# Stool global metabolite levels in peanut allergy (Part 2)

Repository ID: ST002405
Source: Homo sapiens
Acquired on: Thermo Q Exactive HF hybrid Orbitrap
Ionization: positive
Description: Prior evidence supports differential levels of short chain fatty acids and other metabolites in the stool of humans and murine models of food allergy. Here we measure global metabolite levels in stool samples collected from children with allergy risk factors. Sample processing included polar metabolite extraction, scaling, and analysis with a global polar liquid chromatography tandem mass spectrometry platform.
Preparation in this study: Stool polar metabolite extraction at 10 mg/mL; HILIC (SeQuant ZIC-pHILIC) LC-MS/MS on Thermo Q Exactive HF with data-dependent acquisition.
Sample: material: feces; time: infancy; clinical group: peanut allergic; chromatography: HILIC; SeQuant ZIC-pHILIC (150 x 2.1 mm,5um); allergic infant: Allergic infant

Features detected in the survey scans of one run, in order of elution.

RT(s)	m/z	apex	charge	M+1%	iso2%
382	187.1445	1.4e5	-	-	-
384	202.1079	5.3e5	-	-	-
384	233.1135	4.3e5	-	-	-
384	376.2464	2.3e5	-	-	-
384	225.1238	2.2e5	-	-	-
384	376.2505	2.1e5	-	-	-
384	226.1288	1.8e5	-	-	-
385	272.1250	8.3e5	-	-	-
385	328.1403	7.7e5	-	-	-
385	204.1236	6.9e5	-	-	-
385	128.0712	5.8e5	-	-	-
385	230.0484	3.5e5	-	-	-
385	220.0611	3.3e5	-	-	-
385	235.1362	3.1e5	-	-	-
385	146.0606	2.9e5	-	-	-
385	162.1130	2.7e5	-	-	-
385	454.2278	2.3e5	-	-	-
385	347.1795	2.3e5	-	-	-
385	229.1193	2.0e5	-	-	-
385	172.0609	2.0e5	-	-	-
385	173.1288	1.8e5	-	-	-
385	261.0967	1.6e5	-	-	-
385	124.0399	1.6e5	-	-	-
385	241.1174	1.6e5	-	-	-
385	197.1036	1.5e5	-	-	-
387	172.0972	7.1e5	-	-	-
387	312.1931	5.3e5	1	20	-
387	215.1033	4.0e5	-	-	-
387	253.1174	3.6e5	-	-	-
387	228.0987	3.3e5	-	-	-
387	224.1403	3.0e5	-	-	-
387	306.1464	2.2e5	-	-	-
387	183.0769	2.1e5	-	-	-
387	321.1463	1.9e5	-	-	-
387	139.0183	1.8e5	-	-	-
387	127.0161	1.6e5	-	-	-
387	373.2831	1.5e5	-	-	-
388	242.1014	1.0e6	-	-	-
388	208.0612	2.6e5	-	-	-
388	230.0491	2.2e5	-	-	-
